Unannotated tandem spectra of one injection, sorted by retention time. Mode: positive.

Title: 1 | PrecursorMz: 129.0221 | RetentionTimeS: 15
       m/e          I
   124.016         15
   123.015         38
   118.039          7
   110.008          8
   109.009          9
   107.001         13
   106.005         12
   105.005        100
   100.027         37
    97.994          7
    96.988          9
    86.996         39
    85.015          5
    84.085         17
    84.014          8
    82.065         10
    82.017         16

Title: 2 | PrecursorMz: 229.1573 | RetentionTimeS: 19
       m/e          I
   229.158        100
   184.016          3
   170.085          2
   143.095          5
   142.089         59
   124.078          4
   116.073          2
   114.095          4
   114.056          7
    98.063          4
    96.084         10

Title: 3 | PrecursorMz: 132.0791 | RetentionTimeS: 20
       m/e          I
   132.079         87
   114.069          7
    90.057        100
    87.081          8
    87.057         14
    86.099          7

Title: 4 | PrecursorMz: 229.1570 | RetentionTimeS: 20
       m/e          I
   229.158        100
   184.016          3
   142.089         73
   124.079          4
   116.073          4
   114.094          6
   114.057         13
    96.083          7

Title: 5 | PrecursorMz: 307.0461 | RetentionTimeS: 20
       m/e          I
   307.046        100
   304.115         13
   292.952         18
   285.055         17
   265.977         23
   254.956         16
   237.978         15
   231.982         13
   226.034         17
   222.008         17
   214.972         14
   195.042         14
   187.057         13
   186.019         13
   185.012         13
   184.074         22
   184.018         57
   182.100         14
   175.123         17
   175.010         35
   174.986         14
   172.956         24
   165.034         13
   159.028         17
   131.997         17
   130.049         13
   118.059         16
   113.061         13
   112.021         13
   109.069         16
   100.080         14
    97.045         12
    87.049         15
    85.042         21
    84.046         69
    76.044         15

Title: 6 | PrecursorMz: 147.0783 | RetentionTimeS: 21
       m/e          I
   130.052         18
   102.057          6
    87.046          4
    85.050          3
    84.083         16
    84.047        100

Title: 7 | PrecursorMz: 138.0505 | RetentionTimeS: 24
       m/e          I
   138.051         15
   119.037         71
   111.040          4
   110.037        100
    94.042         31
    93.009          3
    92.027          8
    82.042         32

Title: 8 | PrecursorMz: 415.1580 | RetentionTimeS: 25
       m/e          I
   302.023          3
   277.908          3
   269.089          3
   256.952          4
   254.948          6
   245.031          4
   233.959          4
   208.970          4
   199.991          3
   174.987          3
   173.040          3
   159.031         10
   147.079          4
   138.051          7
   137.047        100
   130.052          9
   123.058          5
   119.039          5
   113.011          4
   110.075          5
   110.037         19
    94.038          3
    86.099          9
    84.045         22

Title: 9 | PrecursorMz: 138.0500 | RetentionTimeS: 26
       m/e          I
   138.049         17
   120.021          4
   119.037         58
   110.037        100
    94.041         31
    82.042         16

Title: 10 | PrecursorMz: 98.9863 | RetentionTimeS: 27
       m/e          I
    98.987        100
    80.974         19
    78.717          4

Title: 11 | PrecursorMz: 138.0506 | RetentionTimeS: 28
       m/e          I
   138.051         19
   128.049          4
   120.043          3
   119.037         87
   112.056          6
   111.042          3
   110.037        100
    94.041         23
    82.042         22

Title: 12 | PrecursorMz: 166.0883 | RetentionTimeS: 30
       m/e          I
   154.051          4
   138.987          3
   131.053          4
   121.085         12
   120.082        100
   113.997          4
   110.061          4
   107.052          5
   103.055         35
    95.054          4
    84.962          6
    79.057         11
    78.050          4
    78.034          3
    77.043          3

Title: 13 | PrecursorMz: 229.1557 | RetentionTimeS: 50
       m/e          I
   229.158         91
   203.058          8
   198.903         12
   190.960         12
   188.926          6
   181.954          8
   177.013          8
   172.957          8
   162.970          6
   159.968         16
   158.997         10
   155.997         11
   150.105          7
   142.977         11
   142.090        100
   131.972          9
   128.939          8
   126.094         19
   122.978          7
   118.941         17
   114.976         16
   113.964         12
   108.955         10
   105.961          8
   105.935         14
   100.943          7
    98.977          6
    97.086          7
    96.084         13
    95.088          8
    91.959          9
    91.058         11
    90.953          8
    85.031          7
    84.959          6
    79.056          8

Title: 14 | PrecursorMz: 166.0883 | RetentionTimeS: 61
       m/e          I
   166.087          4
   121.086          5
   120.083        100
   103.056         35
   102.972          7
    94.080          3
    93.072          5
    84.960         16
    79.056         10

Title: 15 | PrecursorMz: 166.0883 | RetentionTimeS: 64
       m/e          I
   163.030          5
   138.980          3
   132.958          4
   131.048          3
   121.085          5
   120.983          7
   120.083        100
   118.064          5
   108.053          4
   107.051          7
   105.046          9
   104.062          3
   103.056         50
   102.975          9
   102.052          5
   100.993          5
    97.032          6
    94.073          4
    93.075          4
    91.058         11
    84.963         33
    83.053          5
    81.069          4
    78.998          5

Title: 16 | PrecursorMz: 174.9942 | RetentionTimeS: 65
       m/e          I
   167.043          5
   165.009         11
   160.916          8
   150.991         19
   133.979         11
   130.070         13
   128.954         18
   127.038         18
   114.091         15
   108.056         17
    85.015          6
    84.961        100

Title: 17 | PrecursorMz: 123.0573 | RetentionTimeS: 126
       m/e          I
   123.057        100
    96.049         12
    81.054          4
    80.052         91
    78.036          4

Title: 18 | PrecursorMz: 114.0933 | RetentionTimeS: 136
       m/e          I
   114.093        100
   108.960          7
    97.069          5
    96.082          4
    94.073          6
    92.949          5
    90.950          6
    86.060          5
    79.057         11

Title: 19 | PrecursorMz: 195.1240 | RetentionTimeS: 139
       m/e          I
   166.089         11
   151.123         10
   150.106          9
   147.063          8
   146.996          7
   143.121         11
   135.046        100
   131.076         18
   130.066          8
   121.080          8
   117.075         15
   117.035         11
   108.959          8
   108.071          7
   107.051         55
   105.028          7
    97.029          9
    96.046         13
    95.050          7
    89.076          9
    81.072         17
    79.057         26

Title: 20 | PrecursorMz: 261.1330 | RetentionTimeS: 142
       m/e          I
   261.131        100
   242.157         19
   225.117         14
   216.077         24
   214.143         16
   201.060         17
   185.092         14
   155.120         13
   155.073         18
   155.003         13
   150.085         13
   149.097         13
   146.063         29
   145.061         14
   137.065         21
   134.069         14
   133.067         19
   123.037         16
   121.068         13
   119.095         19
   119.018         14
   118.067         14
   113.035         14
   106.065         22
   105.072         13
   105.050         12
   103.058         14
    96.088         15
    96.043         13
    90.060         15
    88.990         13
    84.082         14
    83.092         18
    81.073         22
    81.036         31
    77.039         17

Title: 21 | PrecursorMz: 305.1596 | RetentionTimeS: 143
       m/e          I
   305.157        100
   287.089          5
   207.104          9
   203.053          5
   200.077          6
   191.067          6
   189.091          8
   189.046          5
   181.058          5
   179.070          6
   164.991          6
   151.076          9
   144.961          7
   141.001          5
   135.041          9
   134.098          5
   132.083          6
   124.116          7
   123.005          6
   120.085          6
   120.063          6
   119.054          6
   115.054         12
   109.064          5
   109.033          6
   107.050          9
   105.074         13
   105.050          9
   100.047          5
    96.047          6
    95.056          8
    93.074          7
    91.058         17
    83.052          6
    81.074          8
    79.055          9

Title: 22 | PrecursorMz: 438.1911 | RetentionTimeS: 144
       m/e          I
   438.193         44
   436.180          8
   285.087          5
   258.107         12
   202.087          7
   185.098          5
   184.075         83
   183.153          6
   155.085          7
   147.046          6
   145.065          6
   144.063          5
   135.056          7
   132.089          5
   130.090          7
   128.001          6
   125.002         69
   123.055          6
   120.085         20
   117.070         10
   116.997         11
   110.074         11
   108.998          6
   105.112          8
   104.109         25
    98.986         17
    98.063          8
    95.051         13
    91.057          7
    90.950          7
    86.099        100
    85.067          6
    84.083         35
    84.046         11
    81.036          8
    79.058          8

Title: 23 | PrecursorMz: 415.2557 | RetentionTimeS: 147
       m/e          I
   415.259         20
   413.223          9
   335.150          8
   283.184         11
   259.117         11
   241.100         10
   199.079          9
   185.080          9
   185.057          9
   184.074         90
   171.081          8
   165.064         10
   157.066          9
   149.063         12
   143.010         16
   137.060         10
   135.081         11
   129.106         16
   125.002         68
   123.063         13
   109.068         21
   107.051         15
   105.113          9
   105.076          9
   104.110         45
    98.986         20
    97.066         11
    97.029         10
    89.062         22
    87.103         15
    87.049         10
    86.099        100
    84.047         16
    83.089         14
    83.049         14
    80.062          9

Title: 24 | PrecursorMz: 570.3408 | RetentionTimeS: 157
       m/e          I
   570.340         13
   552.334          3
   184.075        100
   125.002         37
   105.112          3
   104.109         34
    86.098         53
    79.057          3

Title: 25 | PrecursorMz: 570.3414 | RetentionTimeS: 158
       m/e          I
   570.337          6
   568.328         16
   258.112          3
   185.079          8
   184.075        100
   125.002         40
   117.075          3
   104.109         27
    98.988          4
    87.104          3
    86.099         48
    79.058          3

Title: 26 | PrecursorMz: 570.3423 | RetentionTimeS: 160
       m/e          I
   570.339          9
   568.327         12
   553.346          3
   532.294          4
   516.323          3
   199.121          5
   186.082          5
   184.076        100
   161.099          4
   131.086          3
   129.072          5
   125.002         42
   121.104          5
   121.068          6
   119.093          3
   109.007          3
   105.072          3
   104.109         40
    98.987          6
    87.101          4
    86.099         51
    81.072          7
    79.058          5

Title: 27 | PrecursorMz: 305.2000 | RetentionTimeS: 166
       m/e          I
   298.074          7
   260.130          6
   242.220          4
   202.021          7
   189.061          5
   184.039          6
   171.140          5
   169.084          6
   156.016          3
   147.045          5
   145.100          4
   145.070         11
   141.069          5
   133.062          4
   129.080          6
   124.058          4
   123.057        100
   113.066          7
   109.061          6
   105.069          9
   105.043         10
   103.057          5
    95.051          4
    93.071          6
    92.059          5
    91.059          7
    87.047          4
    86.097          3
    85.032          4
    83.051          5
    81.074          5
    81.035          7
    80.052         29
    79.058          8
    78.036          5

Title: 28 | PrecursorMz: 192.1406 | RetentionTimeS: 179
       m/e          I
   192.141         53
   186.021          3
   138.060          4
   135.110          6
   134.063          5
   132.088          4
   127.059          5
   120.056         18
   119.054        100
   117.073          4
   109.069         26
    93.906          4
    92.059         14
    91.120          4
    91.056         73

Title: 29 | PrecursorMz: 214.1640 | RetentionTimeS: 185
       m/e          I
   214.163         35
   206.092         15
   195.135         13
   191.152         17
   191.048         16
   188.109         15
   187.027         15
   184.091         17
   182.924         19
   173.047         12
   156.129         13
   156.008         11
   147.081          5
   131.087         16
   131.050         13
   129.070         16
   127.062         17
   120.070         12
   119.024         18
   115.090         22
   108.049         16
   106.029         13
    99.063         29
    97.050         13
    95.031         13
    95.018          9
    87.029         17
    80.020         19
    79.023        100
    77.043         12
    75.029         41

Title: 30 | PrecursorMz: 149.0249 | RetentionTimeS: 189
       m/e          I
   149.026        100
   131.975          6
   122.883          4
   121.037         45
   111.045          9
   103.131          8
    95.052         11
    93.035          5
    91.057          8

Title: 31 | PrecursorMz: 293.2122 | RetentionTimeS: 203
       m/e          I
   293.213        100
   269.974          4
   251.040          4
   241.204          4
   208.945          4
   199.155          4
   193.098          5
   190.963          8
   184.923          3
   184.078          4
   170.999          4
   165.130          4
   165.100          4
   164.120          5
   163.112          4
   161.134          4
   160.092          4
   151.120          5
   143.049          4
   125.001          5
   123.045          4
   121.068         34
   116.986          4
   111.082          5
   109.069          5
   108.058          7
   107.090          4
   107.051          9
    98.986          4
    95.053         13
    93.069          6
    91.056         10
    86.095          6
    81.073         12
    81.034          4
    79.056          4

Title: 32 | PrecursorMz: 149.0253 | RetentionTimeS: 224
       m/e          I
   149.024        100
   122.034         12
   121.099          7
   121.031         85
   120.078          6
   109.074          9
    88.019          7
    84.047         10

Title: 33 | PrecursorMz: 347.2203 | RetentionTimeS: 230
       m/e          I
   347.221        100
   343.963          5
   341.088          9
   316.992          6
   311.806          6
   251.087          5
   249.989         11
   246.189          6
   246.157          8
   242.192          7
   229.160          6
   227.201          9
   218.166          7
   209.110          8
   208.891         10
   184.070         10
   172.915          9
   169.065          9
   153.009         10
   151.075         10
   150.007          7
   145.060          6
   137.046          9
   135.069          6
   133.104         25
   131.088          8
   129.071         12
   129.053         10
   109.101         16
   107.089         12
   105.071         11
    96.053         10
    93.074         11
    91.055          9
    89.045         11
    79.056         10

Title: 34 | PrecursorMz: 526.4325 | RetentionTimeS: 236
       m/e          I
   526.435          7
   524.372         15
   508.303          6
   506.360          6
   354.302          6
   342.310          7
   341.305         27
   329.332          3
   327.203         18
   283.171          4
   267.261          3
   223.145          3
   185.085          5
   184.076        100
   177.117          5
   173.024          9
   163.157          3
   155.010          6
   133.085          7
   125.001         48
   109.099          4
   107.070          5
   104.110         26
    98.986         28
    95.087          4
    89.062          9
    88.042         23
    86.099         49
    81.072         11

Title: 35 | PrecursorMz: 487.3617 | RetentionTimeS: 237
       m/e          I
   487.362        100
   485.331          1
   483.807          1
   481.491          1
   437.194          1
   387.213          2
   375.349          1
   350.739          2
   343.309          1
   342.133          2
   341.150          1
   314.283          2
   313.277          6
   305.164          2
   285.178          3
   269.284          1
   255.020          1
   246.148          3
   226.064          1
   223.760          1
   217.941          1
   200.144          3
   186.071          2
   181.102          2
   171.067          1
   166.060          1
   153.102          2
   153.026          1
   144.979          2
   132.083          2
   131.001          1
   123.058          3
   110.073          1
    96.055          2
    84.081          3

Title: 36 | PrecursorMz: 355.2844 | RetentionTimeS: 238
       m/e          I
   355.284        100
   277.799          3
   266.101          8
   239.155         10
   230.073          3
   209.132          8
   203.149          8
   200.897         11
   190.033          6
   185.133         11
   164.121         10
   153.047          8
   145.060         11
   131.996          9
   131.003         13
   121.106          8
   105.071         13
   100.079          7
    92.949          5
    84.083         10

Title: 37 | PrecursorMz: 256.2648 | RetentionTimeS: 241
       m/e          I
   256.267        100
   172.171          3
   172.115          2
   150.057          2
   144.141          2
   140.984          2
   132.975          3
   121.104          3
   116.108          2
   109.105          4
   102.092          6
    88.079         11
    84.045          4
    76.929          2

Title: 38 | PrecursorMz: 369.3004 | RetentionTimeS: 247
       m/e          I
   369.295        100
   335.139         15
   329.242         14
   324.324         12
   254.970         12
   251.219         15
   232.941          7
   217.156         14
   213.029          8
   174.115          8
   174.014          9
   173.891          6
   173.099         22
   149.101         20
   147.066         12
   129.072         15
   123.057         12
   105.046         12
   104.968         16

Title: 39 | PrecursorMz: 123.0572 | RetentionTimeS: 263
       m/e          I
   123.057        100
   106.033          5
    96.048         17
    83.064          6
    81.054          5
    80.053         78
    78.038         17

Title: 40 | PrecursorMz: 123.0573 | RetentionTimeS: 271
       m/e          I
   123.057        100
   106.033          6
    96.045         13
    83.065          3
    80.052         79
    78.036          5

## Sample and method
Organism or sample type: Mus musculus
Instrument: maXis
Health: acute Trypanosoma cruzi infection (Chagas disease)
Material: heart tissue
Dataset: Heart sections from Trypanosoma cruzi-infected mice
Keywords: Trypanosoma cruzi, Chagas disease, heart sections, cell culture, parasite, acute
